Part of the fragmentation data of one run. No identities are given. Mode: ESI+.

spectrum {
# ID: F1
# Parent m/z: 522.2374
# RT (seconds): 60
449.1509 : 100, 393.0880 : 33, 505.2230 : 25, 337.0221 : 7, 260.9949 : 5, 385.1656 : 3, 505.3537 : 3, 265.1073 : 2
147.1176 : 2
}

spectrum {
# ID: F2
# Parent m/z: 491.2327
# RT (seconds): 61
491.2315 : 100, 432.2241 : 22, 473.3660 : 9, 59.0638 : 9, 357.2759 : 8, 437.3417 : 8, 455.3402 : 5, 455.3659 : 4
431.3500 : 4, 431.2383 : 3, 456.3389 : 3, 343.2328 : 2, 473.3516 : 2, 431.1914 : 2, 388.2009 : 2, 427.3561 : 1
413.3590 : 1, 377.2650 : 1, 343.2563 : 1, 285.2397 : 1, 151.1087 : 1, 135.0851 : 1
}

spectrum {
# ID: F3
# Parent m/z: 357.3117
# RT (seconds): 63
357.3135 : 100, 340.1762 : 60, 59.0623 : 53, 284.1118 : 35, 227.0478 : 16, 228.0477 : 12, 283.1089 : 8, 339.2411 : 7
119.0885 : 5, 322.2469 : 4, 296.9610 : 4, 89.1150 : 3, 340.2974 : 3, 340.3539 : 3, 340.2420 : 3, 185.1307 : 2
172.1240 : 2, 286.2287 : 2, 157.1062 : 2, 88.1145 : 2, 338.9812 : 2, 130.0692 : 2
}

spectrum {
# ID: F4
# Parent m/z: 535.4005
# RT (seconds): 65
535.3931 : 100, 453.1643 : 14, 453.1854 : 11, 499.3736 : 9, 517.4103 : 8, 518.3962 : 7, 500.3860 : 6, 450.1433 : 5
481.3583 : 5, 517.3781 : 5, 475.1947 : 4, 389.2627 : 3, 518.2208 : 3, 518.3325 : 3, 403.3536 : 2, 518.3807 : 2
414.9410 : 2, 319.2312 : 2, 518.3722 : 2, 499.2957 : 2, 475.2968 : 2, 403.2955 : 2
}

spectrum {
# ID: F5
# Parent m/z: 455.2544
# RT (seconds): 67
455.2540 : 100, 59.0628 : 30, 437.3708 : 2, 419.3492 : 2, 397.1970 : 1, 419.3605 : 1, 395.1602 : 1, 438.2323 : 1
401.3357 : 1, 119.0872 : 1
}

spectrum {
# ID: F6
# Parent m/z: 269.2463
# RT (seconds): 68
252.2405 : 100, 252.1949 : 89, 69.0743 : 64, 123.1192 : 53, 252.2039 : 44, 251.2021 : 44, 165.0352 : 36, 135.1097 : 33
104.9917 : 22, 98.9814 : 21, 191.1768 : 19, 81.0677 : 19, 100.9905 : 14, 85.0656 : 6
}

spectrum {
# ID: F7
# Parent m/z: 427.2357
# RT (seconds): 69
59.0643 : 100, 410.2039 : 55, 119.0877 : 32, 133.0587 : 30, 262.9885 : 21, 88.1132 : 15, 135.0859 : 11, 105.0713 : 10
85.0298 : 6, 134.0674 : 4
}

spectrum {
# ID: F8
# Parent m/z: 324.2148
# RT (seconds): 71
324.2194 : 100, 149.0244 : 74, 279.1531 : 39, 205.0839 : 31, 307.1771 : 23, 307.2184 : 23, 307.2444 : 17, 306.2581 : 17
113.0743 : 11, 289.1616 : 8, 205.0970 : 7, 113.0645 : 7, 89.0591 : 6, 271.2101 : 5, 101.0621 : 3
}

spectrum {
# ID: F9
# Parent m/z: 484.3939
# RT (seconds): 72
467.3723 : 100, 484.3873 : 96, 431.3515 : 65, 449.3645 : 55, 403.3590 : 32, 413.3366 : 27, 421.3641 : 16, 389.3415 : 14
184.0728 : 11, 88.1134 : 10, 327.1951 : 9, 337.2350 : 6, 177.1126 : 6, 395.3348 : 6, 281.2442 : 4, 355.2561 : 4
89.0619 : 4, 317.2426 : 4, 385.3437 : 4, 186.0746 : 4, 221.1546 : 4, 333.2729 : 3
}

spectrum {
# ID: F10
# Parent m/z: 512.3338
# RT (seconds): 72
512.3370 : 100, 441.3724 : 15, 477.3884 : 15, 495.4042 : 13, 184.0728 : 10, 494.3279 : 7, 468.3624 : 6, 327.1960 : 3
104.1071 : 3, 459.3666 : 2, 184.0892 : 2, 495.4243 : 2, 494.3872 : 2, 477.3509 : 2, 119.0805 : 2, 471.1636 : 2
459.3882 : 2, 258.1067 : 1, 423.3589 : 1, 59.0625 : 1, 89.0624 : 1, 283.1710 : 1
}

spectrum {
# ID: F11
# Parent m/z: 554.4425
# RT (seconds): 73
519.3996 : 100, 537.4070 : 57, 501.3939 : 48, 483.3869 : 39, 496.3315 : 33, 537.4273 : 27, 554.4453 : 24, 495.3290 : 15
413.2694 : 12, 483.2514 : 12, 495.1658 : 10, 405.3088 : 10, 465.3750 : 9, 391.3369 : 8, 319.2611 : 8, 211.2044 : 7
542.3295 : 7, 391.2946 : 7, 389.3403 : 7, 507.2666 : 6, 465.3902 : 6, 157.1218 : 6
}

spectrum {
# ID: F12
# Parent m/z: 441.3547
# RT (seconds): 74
441.3552 : 100, 405.3327 : 30, 424.3470 : 24, 387.3358 : 19, 377.3432 : 17, 340.2118 : 16, 59.0627 : 14, 424.3212 : 13
119.0889 : 12, 348.7294 : 6, 175.1539 : 6, 175.1166 : 6, 221.0496 : 5, 199.1218 : 5, 423.3772 : 4, 177.1148 : 4
57.0760 : 4, 97.1053 : 2, 284.1743 : 2, 133.0839 : 1, 89.0611 : 1, 85.1021 : 1
}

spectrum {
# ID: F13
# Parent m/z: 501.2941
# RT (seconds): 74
501.2971 : 100, 59.0622 : 18, 499.7078 : 3, 484.3615 : 2, 416.2125 : 2, 483.3765 : 1, 465.3749 : 1, 419.1996 : 1
119.0872 : 1, 231.1025 : 1
}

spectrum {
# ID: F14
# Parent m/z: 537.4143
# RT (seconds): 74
537.4131 : 100, 519.4054 : 76, 502.3956 : 41, 519.3635 : 21, 520.4113 : 17, 389.3456 : 14, 501.4090 : 14, 465.3734 : 11
484.3842 : 10, 483.3712 : 9, 501.3862 : 9, 405.2924 : 9, 484.4038 : 9, 409.2917 : 7, 520.4471 : 6, 520.2419 : 6
223.1780 : 6, 233.2258 : 5, 343.2580 : 5, 278.2193 : 4, 519.4518 : 4, 502.4167 : 4
}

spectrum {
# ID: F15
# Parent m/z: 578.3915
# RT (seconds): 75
520.3409 : 100, 578.3931 : 18, 184.0730 : 12, 502.3322 : 5
}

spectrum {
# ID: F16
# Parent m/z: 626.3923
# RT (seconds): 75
568.3409 : 100, 626.3942 : 17, 184.0730 : 8, 550.3306 : 4
}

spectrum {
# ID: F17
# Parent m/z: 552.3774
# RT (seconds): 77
494.3239 : 100, 552.3741 : 32, 535.4011 : 10, 184.0742 : 10, 476.3136 : 9, 517.3908 : 8, 104.1079 : 3, 535.2560 : 3
}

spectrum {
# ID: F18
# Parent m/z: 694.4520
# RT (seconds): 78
520.3401 : 100, 694.4508 : 91, 579.5328 : 21, 184.0718 : 7, 502.3283 : 6
}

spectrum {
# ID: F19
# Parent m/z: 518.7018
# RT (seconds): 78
184.0719 : 100, 415.2097 : 58, 500.3839 : 47, 455.1781 : 37, 381.3002 : 34, 459.2507 : 32, 494.3357 : 22, 104.1086 : 21
456.1759 : 21, 159.0592 : 19, 341.2508 : 18, 501.2780 : 17, 459.2221 : 16, 501.4091 : 11, 483.2920 : 11, 465.3742 : 11
88.1154 : 10, 427.2101 : 10, 86.1023 : 7, 119.0879 : 7, 500.3304 : 6, 258.1158 : 4
}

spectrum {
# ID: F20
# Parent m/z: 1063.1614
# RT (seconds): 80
1063.1528 : 100, 520.3395 : 13, 544.3415 : 12, 543.3262 : 8, 1040.6716 : 5, 542.3138 : 4, 542.3347 : 3, 484.2435 : 3
1060.2836 : 2, 1039.6506 : 2, 521.3351 : 2, 184.0747 : 2, 483.2591 : 2, 542.3566 : 2, 104.1079 : 1, 647.4421 : 1
483.2381 : 1, 1061.6229 : 1, 1059.7688 : 1, 502.3269 : 1, 526.3446 : 1, 1040.7335 : 1
}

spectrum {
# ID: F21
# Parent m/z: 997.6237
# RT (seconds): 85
520.3409 : 100, 496.3414 : 33, 542.3191 : 6, 184.0735 : 5, 502.3413 : 5, 519.3281 : 4, 543.3256 : 4
}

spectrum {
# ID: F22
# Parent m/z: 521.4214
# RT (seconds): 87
184.0736 : 100, 503.3316 : 65, 185.0761 : 29, 104.1080 : 21, 105.1106 : 5, 125.0006 : 5, 519.6863 : 5, 338.2763 : 4
86.0977 : 4
}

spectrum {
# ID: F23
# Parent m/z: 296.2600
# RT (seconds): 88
149.0231 : 100, 279.1595 : 20, 205.0862 : 18, 296.2616 : 6, 121.0271 : 3
}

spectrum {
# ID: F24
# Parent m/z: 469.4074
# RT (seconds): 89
433.3669 : 100, 415.3562 : 79, 367.3594 : 19, 451.3809 : 18, 349.3472 : 16, 397.3450 : 16, 291.2356 : 12, 405.3774 : 7
349.1670 : 6, 263.2340 : 5, 163.1488 : 5, 309.2417 : 3, 313.2528 : 3, 135.1172 : 3, 317.2775 : 3, 369.3503 : 3
145.1017 : 2, 281.2397 : 2, 147.1192 : 2, 175.1466 : 2, 153.1260 : 2, 359.3070 : 2
}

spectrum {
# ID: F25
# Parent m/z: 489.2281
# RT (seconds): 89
489.2277 : 100, 59.0636 : 15, 249.1112 : 10, 119.0856 : 9, 392.3399 : 9, 303.2221 : 8, 105.0734 : 8, 472.2750 : 8
409.1780 : 7, 135.0814 : 7, 472.3572 : 7, 347.2025 : 6, 472.3768 : 5, 471.3680 : 5, 416.2081 : 5, 383.1608 : 5
435.3197 : 3, 407.2199 : 3, 59.0777 : 3, 101.1089 : 2
}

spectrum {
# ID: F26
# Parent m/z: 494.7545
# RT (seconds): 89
184.0726 : 100, 441.3559 : 84, 416.3580 : 65, 458.3820 : 54, 476.3757 : 52, 477.3811 : 41, 477.4752 : 28, 453.1813 : 27
417.2412 : 26, 492.3674 : 21, 476.3177 : 21, 459.3413 : 20, 454.1530 : 20, 104.1060 : 19, 134.1009 : 15, 406.3886 : 13
478.9243 : 7, 477.3626 : 7, 476.3963 : 7, 311.2527 : 6
}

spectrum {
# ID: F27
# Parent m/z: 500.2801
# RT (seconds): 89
500.2756 : 100, 457.2324 : 51, 184.0739 : 11, 186.0776 : 10, 185.0716 : 9, 483.3528 : 8, 441.2430 : 7, 483.2698 : 7
483.3004 : 5, 482.3229 : 5, 439.2209 : 4, 337.2706 : 4, 415.2111 : 4, 187.0768 : 4, 442.2143 : 3, 482.2661 : 2
119.0835 : 2, 205.1524 : 2, 125.0025 : 2, 188.0762 : 2, 186.0908 : 1, 86.0981 : 1
}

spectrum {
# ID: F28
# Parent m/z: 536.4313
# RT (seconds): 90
501.3958 : 100, 477.2212 : 91, 519.4062 : 61, 465.3763 : 17, 483.3990 : 13, 405.2955 : 13, 104.1065 : 11, 483.3690 : 10
277.2237 : 10, 403.3536 : 9, 476.2333 : 9, 534.5946 : 7, 419.3181 : 6, 164.9586 : 5, 86.0969 : 4, 159.1169 : 4
340.2667 : 4, 163.9599 : 3, 495.3708 : 3, 105.1073 : 3
}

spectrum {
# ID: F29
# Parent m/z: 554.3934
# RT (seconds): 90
496.3402 : 100, 184.0735 : 19, 554.3920 : 18, 478.3297 : 5
}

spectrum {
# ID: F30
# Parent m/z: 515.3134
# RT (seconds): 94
515.3132 : 100, 478.3312 : 10, 104.1073 : 6, 485.7804 : 4, 313.2735 : 3, 478.2635 : 2, 431.1878 : 2, 316.9492 : 2
162.9480 : 2, 476.7751 : 1, 419.2578 : 1, 475.2135 : 1, 240.1046 : 1, 513.6759 : 1, 330.2023 : 1, 184.0725 : 1
313.2907 : 1, 329.1998 : 1, 296.0549 : 1, 419.2106 : 1, 286.9409 : 1, 419.1779 : 1
}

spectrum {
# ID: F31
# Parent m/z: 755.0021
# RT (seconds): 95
518.3253 : 100, 496.3399 : 77, 459.2520 : 21, 184.0723 : 7, 478.3264 : 7, 104.1062 : 5, 313.2766 : 2
}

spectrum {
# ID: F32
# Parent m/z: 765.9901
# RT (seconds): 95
518.3238 : 100, 765.9876 : 28, 459.2514 : 21
}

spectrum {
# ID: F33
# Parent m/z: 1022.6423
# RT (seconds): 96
1022.6464 : 100, 534.3015 : 33, 1014.6579 : 18, 518.3250 : 15, 1013.6597 : 13, 1013.6202 : 11, 535.3045 : 9, 496.3354 : 8
536.2855 : 7, 519.3465 : 6, 763.4719 : 6, 497.3409 : 5, 1014.6340 : 5, 535.2845 : 4, 1015.6444 : 4, 475.2272 : 4
459.2528 : 4, 519.3184 : 4, 1005.6494 : 4, 496.3667 : 3, 518.3079 : 3, 459.2347 : 2
}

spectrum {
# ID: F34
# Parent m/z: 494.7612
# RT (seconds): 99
184.0733 : 100, 478.3228 : 87, 476.3735 : 60, 477.3741 : 51, 88.1131 : 33, 476.3590 : 26, 104.1082 : 22, 413.3472 : 19
463.7631 : 15, 252.2098 : 15, 86.1004 : 9, 473.2621 : 9, 125.0033 : 8, 458.3775 : 5, 441.3798 : 5, 166.0610 : 3
}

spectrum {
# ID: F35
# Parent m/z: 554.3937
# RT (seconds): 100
496.3407 : 100, 554.3943 : 16, 184.0732 : 10, 478.3273 : 7, 104.1074 : 2
}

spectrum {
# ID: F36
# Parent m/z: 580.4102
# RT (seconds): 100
522.3573 : 100, 580.4068 : 25, 184.0732 : 14, 504.3466 : 5
}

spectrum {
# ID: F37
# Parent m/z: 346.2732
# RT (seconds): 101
346.2768 : 100, 302.0316 : 25, 329.0062 : 25, 98.9824 : 15, 214.0499 : 11, 174.9933 : 10, 329.2380 : 9, 284.0189 : 9
311.2560 : 6, 194.0167 : 5, 242.0174 : 4, 170.0245 : 4, 70.0666 : 4, 115.1216 : 4, 250.9904 : 3, 157.0982 : 3
252.9999 : 3, 176.9908 : 3, 328.0134 : 3, 329.2683 : 2, 146.0642 : 2, 208.1351 : 2
}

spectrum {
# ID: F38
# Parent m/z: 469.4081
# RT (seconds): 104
283.1748 : 100, 284.1794 : 82, 452.3702 : 70, 433.3710 : 36, 415.3592 : 29, 133.0864 : 23, 89.0608 : 22, 177.1139 : 15
178.1161 : 8, 134.0876 : 8, 451.3833 : 6, 405.3737 : 6, 90.0643 : 5, 467.8980 : 5, 195.1223 : 4, 239.1566 : 4
240.1536 : 3, 291.2391 : 3, 433.4054 : 2, 263.2332 : 2, 367.3509 : 2
}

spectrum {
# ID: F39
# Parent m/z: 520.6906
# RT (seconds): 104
461.2592 : 100, 184.0726 : 93, 104.1087 : 27, 502.3300 : 20, 460.2558 : 20, 496.3375 : 20, 518.3200 : 14, 466.3708 : 10
503.2463 : 10, 502.3785 : 9, 86.0967 : 9, 503.3069 : 8, 337.2650 : 8, 478.3253 : 7, 125.0036 : 7, 485.2682 : 7
502.3442 : 7, 146.9829 : 7, 518.6754 : 6, 505.3350 : 6, 459.2541 : 6, 315.2794 : 5
}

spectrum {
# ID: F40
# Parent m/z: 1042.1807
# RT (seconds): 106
1042.1866 : 100, 486.2634 : 3, 1040.6367 : 3, 544.3436 : 2, 522.3472 : 2, 520.3295 : 2, 1017.7065 : 2, 545.3510 : 2
545.3246 : 2, 523.3685 : 2, 485.2635 : 2, 794.5166 : 2, 1018.6849 : 2, 546.3535 : 1, 1040.6683 : 1, 1039.6584 : 1
544.3231 : 1, 104.1064 : 1, 1018.7097 : 1, 518.3249 : 1, 518.3482 : 1, 184.0703 : 1
}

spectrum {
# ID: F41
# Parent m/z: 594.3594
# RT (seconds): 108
594.3539 : 100, 535.2838 : 19, 184.0717 : 7, 559.4523 : 3, 104.1083 : 3, 558.4709 : 2, 576.4640 : 2, 553.1699 : 2
534.3056 : 2, 577.4601 : 2, 431.1801 : 2, 478.2561 : 2, 576.4867 : 1, 475.2271 : 1, 559.4954 : 1, 389.3047 : 1
540.4597 : 1, 431.2072 : 1, 279.2309 : 1, 162.9462 : 1, 419.1642 : 1, 281.2406 : 1
}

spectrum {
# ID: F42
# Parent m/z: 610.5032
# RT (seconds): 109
575.4680 : 100, 593.4819 : 83, 557.4622 : 47, 610.5076 : 44, 523.3630 : 31, 435.3557 : 13, 403.3650 : 13, 389.3447 : 11
539.4404 : 10, 279.2313 : 9, 447.2525 : 7, 522.3474 : 7, 475.3756 : 5, 445.3340 : 5, 391.3642 : 5, 461.3666 : 4
187.1477 : 4, 391.3376 : 4, 521.4408 : 4, 522.3773 : 3, 415.3159 : 3, 529.4642 : 3
}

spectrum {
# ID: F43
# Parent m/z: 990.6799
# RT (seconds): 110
544.3381 : 100, 990.6939 : 39, 510.3587 : 7, 485.2622 : 5, 511.3853 : 4, 532.3339 : 4, 511.3496 : 4, 522.3552 : 4
485.2773 : 3, 518.3116 : 2, 492.3706 : 2
}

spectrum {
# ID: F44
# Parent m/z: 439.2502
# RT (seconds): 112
319.1955 : 100, 439.2516 : 86, 379.2187 : 26, 263.1306 : 10, 135.0793 : 8, 320.1994 : 8, 207.1039 : 6, 305.1767 : 4
159.1172 : 4, 149.0973 : 3, 133.0630 : 3, 119.0852 : 3, 129.0605 : 3, 133.0978 : 3, 107.0881 : 3, 113.0627 : 2
199.1116 : 2
}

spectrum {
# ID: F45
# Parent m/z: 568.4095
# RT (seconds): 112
510.3575 : 100, 568.4115 : 16, 184.0734 : 14, 492.3451 : 6, 104.1067 : 2
}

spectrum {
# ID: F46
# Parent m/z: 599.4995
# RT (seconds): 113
319.1960 : 100, 599.4943 : 51, 526.2949 : 9, 512.3733 : 4, 59.0629 : 3
}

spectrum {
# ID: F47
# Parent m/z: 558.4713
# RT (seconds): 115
558.4695 : 100, 281.2463 : 96, 523.4366 : 87, 317.2706 : 81, 541.4493 : 40, 299.2552 : 30, 505.4362 : 21, 263.2428 : 16
417.3026 : 15, 245.2279 : 14, 225.1821 : 9, 487.4402 : 7, 469.3943 : 7, 155.1397 : 7, 505.4174 : 7, 147.1168 : 6
207.1754 : 6, 279.2252 : 5, 541.4748 : 5, 413.1972 : 5, 127.1142 : 5, 243.1869 : 5
}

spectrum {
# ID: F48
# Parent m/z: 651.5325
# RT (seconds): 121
651.5347 : 100, 595.2562 : 19, 219.1730 : 12, 184.0739 : 8, 59.0626 : 6, 595.2875 : 4, 634.3777 : 3, 163.1184 : 3
533.3551 : 3, 591.2750 : 2, 163.1132 : 2, 547.2333 : 2, 539.1793 : 2, 468.1608 : 2, 592.3806 : 1, 510.3584 : 1
143.1194 : 1, 104.1074 : 1, 592.3480 : 1, 143.1540 : 1, 569.2321 : 1, 569.2625 : 1
}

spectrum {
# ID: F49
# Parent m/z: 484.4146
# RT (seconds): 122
484.4107 : 100, 285.1795 : 19, 284.1805 : 17, 467.3787 : 16, 283.1749 : 11, 177.1057 : 5, 133.0849 : 5, 89.0620 : 3
134.0903 : 3, 467.1225 : 2, 431.3595 : 2, 135.0923 : 2, 90.0643 : 2, 104.1082 : 1, 466.3767 : 1, 178.1136 : 1
215.1637 : 1, 91.0654 : 1, 449.3570 : 1, 449.3824 : 1, 197.1466 : 1, 195.1382 : 1
}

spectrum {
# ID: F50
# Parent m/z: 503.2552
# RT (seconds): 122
503.2570 : 100, 447.1947 : 60, 313.1161 : 21, 313.1284 : 13, 435.1610 : 6, 257.0578 : 5, 486.3192 : 5, 444.2563 : 5
227.0440 : 4, 369.1761 : 4, 231.0773 : 4, 486.2881 : 4, 83.0546 : 4, 133.0665 : 4, 171.1184 : 4, 467.4152 : 3
175.0150 : 3
}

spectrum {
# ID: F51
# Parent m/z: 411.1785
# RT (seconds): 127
133.0665 : 100, 327.0865 : 8, 243.0967 : 7, 59.0602 : 4
}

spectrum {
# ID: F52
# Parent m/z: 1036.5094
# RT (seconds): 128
531.2754 : 100, 1036.5126 : 52, 548.3006 : 48, 397.2044 : 6, 411.1800 : 3, 119.0863 : 3, 263.1277 : 2, 547.2768 : 2
307.1223 : 2
}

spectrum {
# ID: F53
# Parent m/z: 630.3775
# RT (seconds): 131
630.3784 : 100, 531.2745 : 14, 100.1134 : 4, 119.0852 : 4, 397.1994 : 3, 417.2621 : 2, 133.0664 : 1, 628.3726 : 1
263.1241 : 1, 411.1876 : 1, 613.3010 : 1, 416.2510 : 1, 416.2730 : 1, 411.1699 : 1, 99.0928 : 1, 613.3286 : 1
415.2525 : 1, 237.1621 : 1
}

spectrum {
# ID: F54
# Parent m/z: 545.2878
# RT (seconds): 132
545.2940 : 100, 487.2388 : 20, 59.0662 : 7, 486.2817 : 5, 509.3151 : 4, 281.0692 : 4, 485.2447 : 4, 267.2027 : 4
59.0611 : 4, 146.9801 : 3, 235.1170 : 2, 485.3037 : 1, 184.0711 : 1
}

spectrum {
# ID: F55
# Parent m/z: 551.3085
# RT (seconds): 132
534.2863 : 100, 551.3141 : 26, 295.1960 : 19, 119.0863 : 12, 120.0885 : 10, 533.2854 : 7, 400.2042 : 6, 491.2369 : 6
133.0670 : 4, 265.1336 : 4, 510.2122 : 4, 533.2684 : 4, 264.1300 : 3, 121.0924 : 3, 413.1808 : 3, 491.1953 : 2
237.1682 : 2, 309.1267 : 2, 263.1349 : 2, 135.0769 : 2
}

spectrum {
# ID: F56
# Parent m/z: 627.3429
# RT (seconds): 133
627.3367 : 100, 97.0759 : 19, 569.2377 : 11, 415.2611 : 9, 610.2565 : 9, 569.3648 : 8, 610.2827 : 6, 280.2321 : 6
371.2539 : 5, 139.1253 : 4, 59.0615 : 2, 294.2213 : 1, 104.1041 : 1
}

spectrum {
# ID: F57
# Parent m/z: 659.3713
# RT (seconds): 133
659.3754 : 100, 599.3054 : 47, 129.1012 : 43, 598.2916 : 23, 546.3665 : 13, 623.3615 : 9, 345.2048 : 9, 87.0583 : 8
600.3286 : 6, 91.0561 : 2
}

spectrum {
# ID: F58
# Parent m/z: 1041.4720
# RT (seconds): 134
553.2562 : 100, 1041.4719 : 73, 511.3618 : 9, 546.3566 : 7, 547.3628 : 5, 510.3623 : 4, 524.3901 : 3, 981.5397 : 3
}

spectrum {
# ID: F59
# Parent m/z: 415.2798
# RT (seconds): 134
295.1939 : 100, 415.2815 : 59, 355.2204 : 23, 119.0855 : 8, 296.1920 : 3, 355.2586 : 3, 313.2058 : 3, 355.2829 : 2
135.0773 : 2
}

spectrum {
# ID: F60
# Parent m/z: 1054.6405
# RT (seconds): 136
524.3723 : 100, 1054.6520 : 29, 546.3674 : 5, 184.0724 : 5
}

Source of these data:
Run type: pooled QC
Data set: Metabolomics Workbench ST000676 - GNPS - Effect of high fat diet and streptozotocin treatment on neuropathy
